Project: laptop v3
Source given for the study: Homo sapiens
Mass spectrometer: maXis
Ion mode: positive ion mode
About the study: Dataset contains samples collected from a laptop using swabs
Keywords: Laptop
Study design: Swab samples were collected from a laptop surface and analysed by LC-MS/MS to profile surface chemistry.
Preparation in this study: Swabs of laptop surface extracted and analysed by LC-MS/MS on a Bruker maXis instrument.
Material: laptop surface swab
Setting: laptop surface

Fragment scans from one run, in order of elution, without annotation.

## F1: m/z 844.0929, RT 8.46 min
m/z:
158.9699; 226.9525; 294.9541; 297.2671; 319.2045; 361.1923; 365.1317; 367.1002; 532.4075; 617.3798; 693.4543; 806.0712; 809.5526; 841.3810; 841.5776; 842.5768; 842.5872; 844.0930
Intensity:
11; 21; 10; 11; 10; 10; 12; 11; 11; 11; 11; 11; 12; 11; 36; 18; 23; 100

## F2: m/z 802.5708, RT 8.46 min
m/z:
95.0929; 226.9518; 255.0709; 294.1794; 362.8873; 430.9077; 551.3474; 561.4114; 635.5750; 653.3837; 736.5298; 736.5731; 745.5640; 799.5365; 799.5807; 799.5891; 800.5765; 802.5611
Intensity:
27; 51; 25; 25; 25; 29; 33; 26; 25; 26; 26; 24; 27; 87; 31; 26; 43; 100

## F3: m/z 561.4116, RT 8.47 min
m/z:
90.9788; 113.1159; 149.0605; 158.9619; 249.1090; 275.1252; 276.1329; 277.1372; 278.1323; 279.1568; 310.3104; 337.8710; 339.1844; 453.2944; 479.2948; 559.3892; 559.5212; 561.4094
Intensity:
5; 5; 5; 5; 7; 8; 6; 6; 5; 9; 5; 5; 5; 4; 5; 7; 5; 100

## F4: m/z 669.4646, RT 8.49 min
m/z:
183.0595; 226.9530; 267.1573; 283.2663; 311.2959; 325.1320; 361.2330; 365.1364; 377.2185; 391.3085; 401.9227; 417.2205; 644.0992; 666.4767; 667.4423; 667.4847; 667.5194; 669.4647
Intensity:
3; 6; 4; 4; 4; 4; 7; 4; 4; 4; 4; 13; 3; 6; 3; 6; 8; 100

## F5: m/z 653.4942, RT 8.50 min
m/z:
135.1185; 173.1622; 337.1043; 362.9283; 371.2427; 372.1764; 374.2084; 383.2205; 399.2164; 401.2253; 539.4495; 589.4442; 591.4565; 632.3497; 650.7777; 651.4417; 651.4809; 653.4965
Intensity:
14; 14; 12; 12; 15; 13; 14; 12; 21; 37; 12; 16; 15; 13; 12; 22; 38; 100

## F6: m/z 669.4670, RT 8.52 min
m/z:
226.9521; 265.9655; 283.2622; 361.2306; 391.2598; 415.2547; 417.2243; 469.9313; 603.4603; 665.4753; 666.4790; 666.9305; 667.1341; 667.4625; 667.5068; 667.5496; 667.8012; 669.4662
Intensity:
5; 2; 1; 2; 1; 2; 2; 1; 1; 1; 3; 2; 2; 2; 2; 2; 1; 100

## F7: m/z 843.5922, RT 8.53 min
m/z:
226.9460; 347.3049; 365.1287; 393.1920; 430.9135; 505.4161; 533.2755; 706.7793; 720.9802; 730.6119; 738.4426; 778.5557; 799.7559; 827.2327; 839.5934; 840.5965; 841.5826; 843.5938
Intensity:
13; 6; 10; 6; 7; 6; 6; 6; 6; 6; 8; 7; 7; 6; 7; 10; 26; 100

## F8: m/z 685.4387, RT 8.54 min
m/z:
98.1125; 189.0514; 347.1868; 354.1497; 357.2774; 359.2043; 375.2453; 401.2234; 402.2381; 403.2159; 404.2569; 429.2520; 430.2839; 431.2910; 543.4214; 622.4360; 683.4980; 685.4413
Intensity:
5; 5; 5; 5; 5; 9; 7; 12; 10; 7; 6; 6; 6; 8; 5; 5; 5; 100

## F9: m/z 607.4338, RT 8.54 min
m/z:
55.0300; 129.9895; 158.9654; 200.9457; 245.2284; 267.9682; 293.1646; 293.2225; 294.8557; 349.2275; 379.2115; 517.4842; 537.2509; 604.4200; 604.4732; 605.4385; 605.4471; 607.4377
Intensity:
14; 20; 10; 11; 12; 10; 10; 12; 10; 10; 14; 10; 11; 12; 12; 38; 49; 100

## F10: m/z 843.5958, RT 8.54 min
m/z:
141.1127; 185.1295; 226.9560; 291.1797; 391.2039; 430.9004; 468.7774; 531.4181; 541.3560; 542.0687; 624.5461; 648.4541; 690.5138; 775.5896; 840.5996; 841.5747; 841.6916; 843.5932
Intensity:
6; 6; 12; 7; 6; 8; 6; 6; 5; 6; 6; 5; 6; 7; 12; 15; 6; 100

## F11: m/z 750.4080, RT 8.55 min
m/z:
331.1465; 331.1714; 449.1111; 488.1839; 653.3135; 669.4732; 693.3475; 694.3554; 695.3609; 697.6382; 709.3822; 710.3835; 710.4875; 711.3794; 712.3799; 713.3858; 747.5339; 748.5159
Intensity:
9; 7; 8; 6; 8; 12; 15; 12; 15; 6; 100; 51; 7; 69; 25; 15; 18; 30

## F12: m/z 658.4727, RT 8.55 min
m/z:
173.1549; 305.1601; 317.1707; 377.2302; 401.2296; 402.2341; 545.3991; 550.3265; 589.4566; 591.4597; 600.4926; 603.7519; 654.9418; 655.4875; 655.8933; 656.4529; 656.4875; 656.9631
Intensity:
33; 21; 30; 25; 100; 30; 15; 15; 16; 34; 15; 15; 19; 43; 16; 29; 28; 17

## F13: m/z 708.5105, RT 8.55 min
m/z:
328.0800; 332.1914; 365.1444; 383.1415; 439.2020; 440.2049; 495.2667; 496.2705; 551.3254; 552.3326; 607.3981; 608.3946; 663.4666; 664.4471; 705.4876; 705.8262; 706.4845; 706.5295
Intensity:
21; 20; 20; 77; 46; 35; 100; 57; 71; 38; 86; 41; 28; 35; 70; 42; 32; 35

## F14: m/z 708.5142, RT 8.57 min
m/z:
327.0776; 365.1398; 383.1410; 384.1419; 439.2056; 440.2108; 495.2668; 496.2703; 551.3290; 552.3337; 607.3921; 608.3942; 663.4552; 664.4604; 670.9528; 705.4824; 705.9739; 708.5062
Intensity:
30; 11; 38; 11; 68; 20; 100; 38; 55; 25; 40; 28; 31; 19; 12; 17; 13; 11

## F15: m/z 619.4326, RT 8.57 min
m/z:
158.9669; 188.9503; 193.0807; 209.0789; 210.0778; 212.9987; 233.1104; 260.1234; 263.1854; 333.1688; 335.1699; 352.8450; 361.2347; 380.3353; 602.9119; 617.4335; 617.4786; 619.4384
Intensity:
10; 9; 16; 21; 9; 9; 8; 9; 9; 13; 13; 8; 8; 9; 8; 49; 13; 100

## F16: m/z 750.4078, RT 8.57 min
m/z:
209.1320; 387.2004; 401.1880; 471.1524; 487.1790; 497.2395; 685.4285; 686.4464; 693.3439; 694.3491; 695.3497; 709.3787; 710.3799; 711.3812; 712.3787; 713.3814; 747.5269; 748.5154
Intensity:
6; 9; 8; 7; 6; 7; 6; 9; 29; 21; 9; 100; 49; 54; 33; 14; 19; 14

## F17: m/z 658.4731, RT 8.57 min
m/z:
115.1149; 173.1548; 185.1363; 311.2234; 317.1687; 369.2573; 385.9125; 401.2284; 402.2338; 411.3616; 495.2558; 592.4216; 654.9543; 655.4460; 655.9554; 656.1072; 656.4521; 658.4750
Intensity:
20; 29; 27; 18; 16; 22; 18; 100; 38; 27; 16; 17; 44; 31; 17; 17; 27; 75

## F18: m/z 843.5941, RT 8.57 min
m/z:
147.0869; 215.0641; 226.9484; 265.1957; 265.9662; 305.2574; 335.1524; 362.9412; 365.1454; 539.3408; 581.8652; 676.3540; 750.1661; 841.0473; 841.5897; 841.6078; 841.6887; 843.5919
Intensity:
4; 4; 6; 5; 9; 4; 4; 5; 5; 4; 5; 4; 4; 6; 13; 16; 8; 100

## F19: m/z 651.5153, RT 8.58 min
m/z:
72.8910; 123.1222; 226.9566; 242.9234; 313.1982; 329.1975; 339.2510; 347.2202; 376.9845; 384.7104; 385.1981; 411.3606; 631.4559; 648.4479; 648.4886; 649.4589; 649.5037; 651.5129
Intensity:
19; 23; 24; 20; 28; 19; 32; 20; 24; 19; 19; 27; 38; 31; 26; 58; 19; 100

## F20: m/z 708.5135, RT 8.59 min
m/z:
327.0782; 328.0890; 383.1406; 384.1446; 439.2040; 440.2044; 495.2657; 496.2686; 551.3285; 552.3334; 607.3959; 608.3953; 663.4578; 664.4595; 665.4659; 670.9742; 705.4952; 706.4962
Intensity:
17; 8; 48; 16; 58; 21; 100; 45; 40; 14; 48; 21; 30; 15; 11; 10; 18; 12

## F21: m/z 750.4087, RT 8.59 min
m/z:
331.1433; 387.2087; 471.1589; 489.1786; 637.2783; 653.3135; 669.4598; 685.4319; 686.4429; 693.3507; 694.3618; 695.3503; 709.3833; 710.3878; 711.3810; 712.3844; 713.3958; 748.5154
Intensity:
5; 8; 7; 6; 5; 5; 5; 11; 5; 16; 8; 8; 100; 38; 41; 23; 7; 9

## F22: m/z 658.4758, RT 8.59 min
m/z:
174.1585; 231.1951; 317.1810; 377.2366; 401.2317; 402.2381; 411.3591; 412.3662; 495.2667; 589.4368; 593.4313; 601.4283; 607.3931; 654.9498; 655.4542; 655.9288; 656.4531; 658.4758
Intensity:
15; 14; 12; 12; 100; 31; 12; 12; 17; 12; 13; 12; 13; 15; 15; 15; 17; 62

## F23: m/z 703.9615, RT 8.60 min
m/z:
158.9640; 226.9511; 362.9326; 365.1333; 417.2315; 430.9155; 495.2647; 551.3286; 552.3406; 607.3901; 663.4559; 664.4539; 669.4696; 669.9698; 670.4700; 670.9766; 700.4623; 701.4991
Intensity:
10; 25; 20; 15; 11; 27; 36; 50; 10; 46; 60; 26; 100; 89; 36; 18; 14; 72

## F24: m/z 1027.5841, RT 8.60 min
m/z:
158.9625; 226.9523; 265.9657; 331.1773; 363.2261; 365.1359; 365.1914; 366.1409; 367.1396; 685.4319; 686.4369
Intensity:
5; 7; 6; 4; 4; 100; 9; 18; 4; 11; 11

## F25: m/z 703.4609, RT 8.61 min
m/z:
158.9641; 226.9539; 362.9293; 365.1374; 417.2277; 418.2303; 430.9158; 495.2675; 551.3226; 561.3995; 607.3911; 663.4515; 669.4705; 669.9690; 670.4661; 670.9737; 700.5177; 701.5002
Intensity:
12; 34; 21; 16; 14; 12; 11; 16; 51; 11; 31; 77; 100; 86; 24; 19; 21; 68

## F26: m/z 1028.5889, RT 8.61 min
m/z:
226.9517; 365.1351; 366.1382; 366.1862; 367.1414; 367.2164; 685.4337; 686.4303
Intensity:
6; 100; 19; 5; 11; 4; 11; 4

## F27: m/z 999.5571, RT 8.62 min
m/z:
226.9540; 241.1168; 252.8816; 265.9670; 317.9417; 333.2058; 335.1877; 335.2174; 337.1050; 338.1063; 362.9335; 430.9304; 664.4405; 685.4349; 686.4405; 995.5997; 996.6353; 997.6695
Intensity:
9; 7; 8; 9; 9; 9; 10; 21; 100; 23; 10; 7; 7; 20; 29; 8; 9; 7

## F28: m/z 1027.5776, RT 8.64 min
m/z:
92.0346; 93.0695; 197.9678; 226.9552; 362.2390; 365.1345; 365.1914; 365.2337; 366.1333; 367.1580; 490.8965; 603.3197; 685.4269; 686.4407; 686.4526; 734.0323; 776.5267; 1025.7252
Intensity:
8; 5; 5; 15; 7; 100; 9; 8; 24; 7; 6; 6; 15; 9; 6; 6; 6; 7

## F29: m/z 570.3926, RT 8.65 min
m/z:
87.8802; 90.9847; 99.0044; 129.9884; 158.9664; 183.1026; 226.9481; 246.1126; 265.9574; 285.1771; 317.1768; 362.9195; 505.3842; 511.6906; 528.9803; 534.3951; 567.9843; 570.3844
Intensity:
12; 12; 11; 14; 13; 12; 23; 12; 17; 13; 13; 15; 51; 12; 13; 12; 19; 100

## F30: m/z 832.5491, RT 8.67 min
m/z:
99.0880; 211.0997; 226.9517; 263.1622; 307.1553; 362.9274; 519.2902; 547.3115; 580.3635; 629.4381; 631.4498; 633.4313; 764.5678; 765.5709; 766.5726; 829.6066; 830.5746; 830.6156
Intensity:
18; 19; 27; 17; 19; 20; 18; 27; 19; 20; 20; 18; 100; 67; 26; 31; 56; 40

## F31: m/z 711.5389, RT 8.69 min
m/z:
233.0817; 305.1256; 327.0851; 328.0911; 331.1958; 383.1402; 401.2178; 429.2778; 431.2756; 439.2037; 495.2679; 552.3271; 608.3972; 645.4430; 657.4683; 677.4668; 708.4838; 711.5325
Intensity:
29; 28; 27; 29; 30; 34; 27; 40; 32; 32; 60; 31; 31; 28; 29; 38; 42; 100

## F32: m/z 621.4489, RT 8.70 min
m/z:
120.9824; 183.1002; 195.1079; 197.9710; 209.0896; 211.0916; 213.0970; 283.0527; 294.1659; 308.1959; 313.1836; 363.2209; 531.4206; 553.3622; 619.3309; 619.4544; 619.7885; 621.4488
Intensity:
9; 8; 9; 7; 11; 17; 7; 7; 8; 8; 11; 16; 12; 8; 10; 100; 11; 80

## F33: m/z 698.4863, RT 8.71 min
m/z:
185.1400; 191.1071; 192.1126; 226.9521; 247.1216; 311.2978; 362.9239; 417.3184; 430.9157; 615.6619; 631.4689; 665.4648; 677.4805; 695.5051; 695.5460; 695.9932; 696.2406; 698.4888
Intensity:
7; 8; 7; 29; 7; 9; 9; 7; 14; 7; 19; 7; 8; 14; 8; 7; 8; 100

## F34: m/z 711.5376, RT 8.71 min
m/z:
233.0759; 329.1211; 331.1841; 399.2077; 401.2345; 430.3012; 439.2059; 495.2634; 496.2711; 497.2620; 553.3430; 643.4277; 644.4267; 645.4516; 708.4755; 708.5703; 709.5280; 711.5416
Intensity:
46; 14; 13; 17; 27; 15; 14; 20; 15; 14; 15; 41; 41; 23; 13; 15; 15; 100

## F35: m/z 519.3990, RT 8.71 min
m/z:
135.1211; 160.1203; 164.0848; 168.9806; 169.0064; 203.0276; 263.1613; 264.1698; 265.1725; 287.1083; 292.1606; 304.1391; 355.2838; 377.2888; 478.1870; 517.3295; 517.3664; 519.4023
Intensity:
13; 15; 14; 9; 9; 9; 100; 28; 10; 10; 12; 15; 10; 11; 10; 9; 15; 25

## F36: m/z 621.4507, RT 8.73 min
m/z:
151.1123; 153.0899; 165.0927; 167.1026; 183.1042; 195.1039; 211.0986; 212.1057; 235.1730; 311.2898; 317.1726; 335.1895; 433.3464; 434.3547; 437.0816; 619.3777; 619.4556; 621.4489
Intensity:
3; 4; 3; 3; 4; 2; 3; 3; 3; 2; 3; 3; 10; 5; 4; 3; 18; 100

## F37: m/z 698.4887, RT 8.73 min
m/z:
141.0134; 226.8802; 226.9522; 417.2320; 417.2823; 418.2129; 430.9043; 445.2507; 601.4654; 631.5071; 633.5059; 695.5134; 695.5517; 695.9849; 696.4733; 696.5276; 696.5448; 698.4893
Intensity:
3; 3; 11; 6; 4; 4; 4; 6; 4; 4; 4; 6; 5; 5; 5; 4; 4; 100

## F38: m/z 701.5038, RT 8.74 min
m/z:
129.9858; 158.9641; 226.9550; 415.2072; 417.2277; 418.2261; 419.2365; 445.2567; 447.2749; 573.4249; 632.4617; 697.8091; 697.9793; 698.4866; 698.9923; 699.4925; 699.9910; 701.4999
Intensity:
6; 14; 10; 9; 10; 5; 6; 5; 6; 4; 4; 5; 9; 100; 75; 49; 28; 42

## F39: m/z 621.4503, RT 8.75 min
m/z:
110.1019; 111.0826; 149.0198; 197.9821; 209.0814; 211.0988; 261.1542; 265.9587; 357.2091; 375.2484; 385.7477; 390.1577; 412.3512; 433.3443; 618.4516; 618.7543; 619.4518; 621.4509
Intensity:
6; 5; 6; 5; 6; 7; 5; 6; 5; 5; 6; 6; 7; 9; 6; 7; 19; 100

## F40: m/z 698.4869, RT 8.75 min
m/z:
159.0076; 226.9500; 367.2375; 401.2291; 415.2048; 416.1966; 430.9115; 498.9098; 631.5477; 633.4945; 695.5006; 695.9740; 696.0082; 696.4846; 696.5214; 696.5535; 696.8241; 698.4874
Intensity:
2; 6; 2; 2; 2; 2; 2; 2; 2; 2; 2; 2; 2; 2; 2; 2; 2; 100

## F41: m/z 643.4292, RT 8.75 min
m/z:
105.0698; 149.0926; 192.0153; 226.9465; 233.0757; 303.2347; 333.1680; 341.1843; 389.2480; 411.3659; 412.9267; 424.3998; 444.0008; 445.2460; 503.3418; 625.3303; 641.4797; 643.4299
Intensity:
12; 13; 14; 12; 79; 12; 22; 13; 21; 29; 15; 12; 12; 12; 12; 12; 19; 100

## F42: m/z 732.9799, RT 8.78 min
m/z:
226.9502; 250.8323; 269.9624; 362.9268; 430.9107; 647.4633; 664.4931; 685.5496; 687.1229; 697.4938; 698.4819; 698.9893; 699.4919; 699.9921; 706.1683; 729.5224; 729.5810; 730.5154
Intensity:
17; 8; 7; 23; 13; 9; 9; 7; 9; 13; 100; 71; 40; 10; 8; 18; 10; 18

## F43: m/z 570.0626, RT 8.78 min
m/z:
129.9869; 136.0838; 158.9620; 165.1301; 224.1736; 225.1067; 226.9561; 227.0708; 227.9538; 228.0546; 261.1467; 265.1876; 298.2886; 328.2366; 337.1475; 361.2477; 392.1815; 570.0551
Intensity:
8; 9; 20; 8; 8; 8; 15; 10; 17; 9; 12; 9; 9; 9; 9; 8; 9; 100

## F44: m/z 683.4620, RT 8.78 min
m/z:
211.0922; 214.1511; 226.9493; 265.9583; 315.1628; 337.1018; 375.2590; 377.9094; 397.2023; 401.2342; 402.2290; 531.2363; 537.9439; 545.4034; 680.5033; 681.4659; 681.5044; 683.4712
Intensity:
11; 10; 16; 34; 11; 11; 10; 12; 12; 38; 12; 11; 11; 12; 15; 22; 21; 100

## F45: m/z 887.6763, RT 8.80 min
m/z:
158.9633; 226.9482; 304.9774; 546.4225; 547.4363; 551.0941; 597.4197; 603.3595; 613.4230; 631.4275; 744.8031; 747.5099; 748.0314; 768.5187; 816.5536; 856.5651; 885.6493; 887.6777
Intensity:
20; 13; 15; 10; 16; 10; 11; 12; 10; 9; 10; 10; 10; 11; 10; 14; 22; 100

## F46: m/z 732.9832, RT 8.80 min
m/z:
226.9517; 265.9691; 362.9361; 422.2414; 477.2649; 516.4064; 589.4397; 661.4925; 698.3082; 698.4852; 698.9860; 699.4875; 699.9913; 700.4992; 720.9678; 729.5294; 730.5447; 730.8843
Intensity:
12; 9; 9; 7; 6; 6; 7; 6; 7; 88; 100; 34; 15; 8; 6; 9; 6; 6

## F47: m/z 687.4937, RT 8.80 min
m/z:
214.1538; 226.9540; 311.2153; 362.9285; 401.2279; 402.2337; 404.2422; 429.2653; 667.4874; 683.4332; 683.4825; 683.9609; 684.4725; 684.9702; 685.4348; 685.4816; 685.4951; 687.5035
Intensity:
23; 29; 22; 35; 40; 21; 22; 22; 21; 29; 25; 43; 61; 24; 100; 56; 99; 82

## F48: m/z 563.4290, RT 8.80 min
m/z:
158.9656; 158.9873; 159.9691; 184.8963; 226.9035; 226.9522; 237.1158; 305.1729; 307.1909; 312.3247; 327.2402; 362.9436; 375.3017; 560.3992; 560.5028; 561.4010; 561.4589; 563.4285
Intensity:
12; 13; 12; 14; 13; 33; 12; 10; 10; 10; 10; 11; 16; 10; 10; 26; 13; 100

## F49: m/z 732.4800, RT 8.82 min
m/z:
129.9889; 158.9662; 226.9526; 331.1990; 412.3820; 419.2360; 430.9220; 431.2193; 477.2837; 698.4888; 698.5717; 698.9903; 699.4945; 699.9892; 700.6071; 705.8306; 729.5280; 730.5303
Intensity:
6; 6; 11; 5; 5; 6; 5; 5; 6; 100; 7; 69; 32; 11; 6; 8; 14; 15

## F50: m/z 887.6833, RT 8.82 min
m/z:
158.9615; 226.9561; 345.1925; 509.9845; 535.3488; 573.3204; 601.3377; 631.4173; 632.4168; 645.3687; 748.4917; 781.4241; 855.5928; 859.1269; 885.5924; 885.6506; 885.9211; 887.6802
Intensity:
16; 23; 16; 16; 16; 23; 19; 18; 18; 16; 20; 15; 15; 16; 24; 25; 16; 100

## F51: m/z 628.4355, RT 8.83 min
m/z:
74.9889; 139.9388; 315.1515; 316.2774; 317.1677; 328.7212; 345.2093; 347.2255; 348.2174; 349.2274; 375.2143; 559.3893; 563.4731; 625.4504; 625.5134; 625.7638; 626.4857; 628.4384
Intensity:
15; 13; 20; 13; 17; 14; 18; 13; 14; 14; 13; 13; 22; 21; 14; 13; 18; 100

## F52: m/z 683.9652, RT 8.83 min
m/z:
173.1558; 214.1551; 226.9496; 231.1964; 401.2271; 403.2265; 419.0389; 608.8140; 619.4399; 621.4513; 637.4623; 644.4476; 680.9941; 681.4589; 681.4966; 681.5741; 682.4026; 683.9702
Intensity:
30; 84; 35; 37; 28; 30; 31; 27; 29; 32; 32; 27; 39; 51; 48; 46; 31; 100

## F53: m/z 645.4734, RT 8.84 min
m/z:
129.9923; 161.1359; 164.9165; 171.1146; 179.0786; 233.0724; 235.0945; 301.1849; 318.1717; 333.1769; 334.1648; 335.1788; 359.1764; 362.2287; 375.8419; 553.0297; 643.4612; 645.4700
Intensity:
17; 10; 11; 10; 11; 11; 10; 10; 10; 15; 10; 18; 10; 10; 10; 13; 18; 100

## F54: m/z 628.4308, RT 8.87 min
m/z:
153.1306; 210.9430; 226.9490; 247.9261; 283.2771; 317.1710; 318.1719; 320.8981; 341.2018; 345.2021; 347.2213; 529.6953; 561.3801; 622.7825; 625.4238; 625.4885; 626.4480; 628.4326
Intensity:
13; 10; 22; 10; 11; 18; 22; 10; 10; 21; 18; 14; 12; 12; 15; 14; 13; 100

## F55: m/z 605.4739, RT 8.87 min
m/z:
158.9633; 226.9529; 265.9628; 267.2165; 319.1870; 320.1958; 347.2271; 362.9218; 365.1424; 366.1319; 401.9247; 460.3510; 587.5042; 601.9336; 602.5137; 603.3987; 603.4561; 605.4719
Intensity:
27; 24; 41; 14; 96; 27; 20; 25; 19; 15; 15; 15; 15; 16; 21; 23; 63; 100

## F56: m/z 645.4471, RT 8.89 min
m/z:
151.9741; 159.1197; 209.0760; 226.9591; 233.0776; 234.0836; 265.9701; 287.1584; 333.1671; 335.1772; 361.1963; 389.2420; 391.1960; 573.4874; 580.4559; 643.4719; 643.5216; 645.4554
Intensity:
12; 14; 11; 19; 96; 19; 16; 10; 35; 16; 15; 15; 11; 11; 11; 18; 13; 100

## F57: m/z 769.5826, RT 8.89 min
m/z:
88.1081; 129.9888; 152.1212; 158.9640; 209.0904; 226.9538; 362.9208; 429.2641; 430.9036; 485.2917; 487.3235; 559.3662; 699.0165; 765.5557; 766.5624; 766.6036; 767.5945; 769.5858
Intensity:
17; 22; 20; 38; 20; 98; 21; 18; 21; 22; 40; 20; 28; 20; 21; 21; 34; 100

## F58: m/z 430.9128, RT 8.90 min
m/z:
47.9058; 56.9703; 106.0732; 109.1029; 147.1183; 158.9684; 177.1655; 188.1939; 226.9514; 311.2831; 333.2179; 335.1844; 335.2136; 359.1667; 362.2520; 395.3680; 428.3011; 429.3110
Intensity:
10; 8; 8; 10; 11; 26; 8; 9; 100; 9; 8; 10; 9; 8; 10; 9; 8; 11

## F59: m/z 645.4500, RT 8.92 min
m/z:
109.1066; 183.1025; 198.9538; 209.1183; 226.9424; 226.9633; 233.0728; 248.2759; 283.2696; 284.2912; 287.1582; 346.2530; 359.1798; 373.2281; 430.9288; 577.3915; 613.1765; 643.4582
Intensity:
33; 32; 35; 58; 36; 35; 100; 34; 40; 46; 38; 35; 36; 33; 40; 37; 34; 54

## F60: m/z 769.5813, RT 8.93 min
m/z:
129.9825; 144.0420; 158.9643; 161.1330; 163.0418; 216.9628; 226.9508; 311.1274; 441.2346; 457.2364; 483.2650; 485.3304; 486.2949; 487.3161; 513.3588; 767.5369; 767.5950; 769.5869
Intensity:
14; 13; 33; 13; 14; 15; 100; 14; 14; 14; 16; 15; 15; 19; 16; 20; 23; 69

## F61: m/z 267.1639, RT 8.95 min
m/z:
51.0182; 94.0658; 105.9539; 110.0265; 129.9838; 137.0763; 146.0583; 184.8907; 199.0042; 207.1189; 231.8432; 239.8423; 249.1482; 251.1445; 254.1883; 265.1388; 265.1638
Intensity:
35; 29; 25; 33; 13; 23; 23; 19; 21; 25; 25; 14; 63; 20; 28; 100; 48

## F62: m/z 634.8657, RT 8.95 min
m/z:
158.9654; 197.9789; 225.1038; 226.9505; 227.0831; 229.0018; 265.9573; 294.9441; 295.9651; 296.9426; 421.2887; 430.9229; 433.3454; 437.8495; 593.4509; 594.4626; 631.4668; 632.4436
Intensity:
50; 13; 16; 100; 12; 16; 15; 17; 14; 13; 13; 23; 14; 12; 17; 21; 44; 38

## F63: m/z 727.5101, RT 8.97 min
m/z:
216.9195; 226.9536; 262.2537; 528.5083; 593.4362; 594.4630; 685.4335; 698.4961; 705.8175; 706.1492; 708.5740; 724.5090; 724.5734; 724.8535; 725.1810; 725.5875; 725.8358; 727.5117
Intensity:
8; 9; 17; 9; 14; 12; 14; 8; 13; 12; 12; 10; 10; 17; 18; 13; 12; 100

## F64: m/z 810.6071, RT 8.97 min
m/z:
226.9496; 227.9626; 265.9642; 365.1343; 369.1034; 401.9433; 402.0417; 430.9193; 432.9152; 469.9283; 537.9088; 543.9863; 590.4386; 744.9405; 782.5023; 798.0305; 808.8859; 810.6068
Intensity:
31; 13; 38; 12; 12; 13; 13; 15; 12; 27; 17; 14; 12; 14; 12; 12; 15; 100

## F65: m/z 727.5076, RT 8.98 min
m/z:
226.9491; 265.9678; 417.2178; 445.2612; 685.4338; 686.4410; 690.4711; 705.4860; 705.8260; 723.5724; 724.2545; 724.5701; 724.8342; 725.1689; 725.5154; 725.5609; 725.8475; 727.5083
Intensity:
6; 6; 5; 5; 12; 5; 4; 5; 6; 5; 5; 5; 9; 7; 9; 7; 8; 100

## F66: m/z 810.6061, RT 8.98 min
m/z:
121.0699; 129.9874; 158.9643; 178.9802; 226.9505; 239.0922; 265.9644; 279.1656; 325.2082; 353.2331; 362.9208; 364.9625; 501.2826; 744.4901; 784.1885; 806.5645; 808.6085; 810.6080
Intensity:
11; 14; 13; 11; 21; 10; 18; 9; 9; 10; 16; 10; 12; 12; 10; 12; 11; 100

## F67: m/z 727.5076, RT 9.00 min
m/z:
158.9637; 183.1002; 226.9501; 417.2370; 519.3937; 661.4808; 685.4280; 686.4499; 697.4267; 700.0074; 705.4859; 705.8255; 724.5884; 724.8364; 725.1693; 725.5008; 725.9910; 727.5070
Intensity:
3; 3; 3; 2; 3; 3; 7; 4; 3; 3; 3; 4; 5; 6; 9; 10; 3; 100

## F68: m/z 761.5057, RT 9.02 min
m/z:
226.9498; 289.2010; 421.2320; 430.9201; 630.5492; 673.5268; 727.5044; 728.0178; 728.5125; 729.0076; 740.4367; 757.5173; 757.5329; 757.5768; 758.5300; 758.5434; 758.5622; 759.5555
Intensity:
15; 14; 14; 29; 14; 14; 100; 52; 58; 21; 15; 21; 23; 24; 32; 17; 19; 34

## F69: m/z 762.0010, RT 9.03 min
m/z:
223.1396; 265.9633; 268.9678; 352.8912; 362.9309; 474.9529; 503.3951; 512.6814; 727.5077; 728.0095; 728.5095; 729.0136; 741.4917; 746.5850; 746.7426; 758.5286; 758.5674; 759.5390
Intensity:
10; 11; 10; 12; 19; 11; 14; 12; 100; 83; 19; 18; 13; 10; 10; 19; 19; 23

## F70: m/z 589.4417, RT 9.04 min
m/z:
157.0902; 163.1106; 181.0824; 191.1125; 207.0592; 226.9493; 279.1555; 281.1490; 314.2926; 320.1146; 321.1685; 339.1451; 347.2176; 348.0609; 495.3924; 568.4164; 587.4293; 589.4419
Intensity:
6; 6; 7; 7; 6; 13; 6; 6; 7; 7; 6; 6; 6; 6; 6; 8; 10; 100

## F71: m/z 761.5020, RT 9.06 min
m/z:
141.0914; 226.9941; 477.2794; 583.6266; 602.4138; 727.5055; 728.0112; 728.0909; 728.5125; 729.0132; 738.4915; 741.5152; 757.5449; 757.6022; 758.0397; 758.5620; 758.6100; 759.5520
Intensity:
10; 8; 11; 8; 8; 100; 69; 11; 60; 22; 12; 8; 10; 9; 10; 19; 17; 25

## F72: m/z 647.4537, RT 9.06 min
m/z:
158.9702; 207.1455; 215.0670; 226.9462; 237.1196; 265.2830; 302.2077; 304.1585; 307.1501; 337.1457; 363.2217; 363.2896; 391.2372; 628.7620; 645.3638; 645.4755; 645.5891; 647.4601
Intensity:
14; 12; 13; 12; 16; 12; 13; 13; 13; 15; 19; 12; 14; 13; 12; 100; 13; 56

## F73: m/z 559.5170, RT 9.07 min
m/z:
156.9884; 184.9780; 216.9226; 217.0808; 233.1127; 234.1254; 279.1659; 308.1929; 350.9202; 423.1970; 513.4346; 520.3649; 524.3414; 549.9352; 550.9189; 557.4868; 557.9138; 559.5171
Intensity:
7; 7; 8; 6; 19; 9; 8; 8; 7; 9; 10; 8; 12; 8; 7; 8; 10; 100

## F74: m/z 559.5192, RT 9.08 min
m/z:
197.9770; 210.2450; 215.1050; 217.9343; 237.1473; 252.8724; 259.0534; 261.1048; 263.1661; 273.1457; 284.0780; 291.1900; 357.2024; 383.2338; 491.4362; 499.4604; 557.3694; 559.5216
Intensity:
9; 9; 7; 8; 8; 8; 10; 8; 10; 14; 9; 8; 10; 7; 9; 7; 8; 100
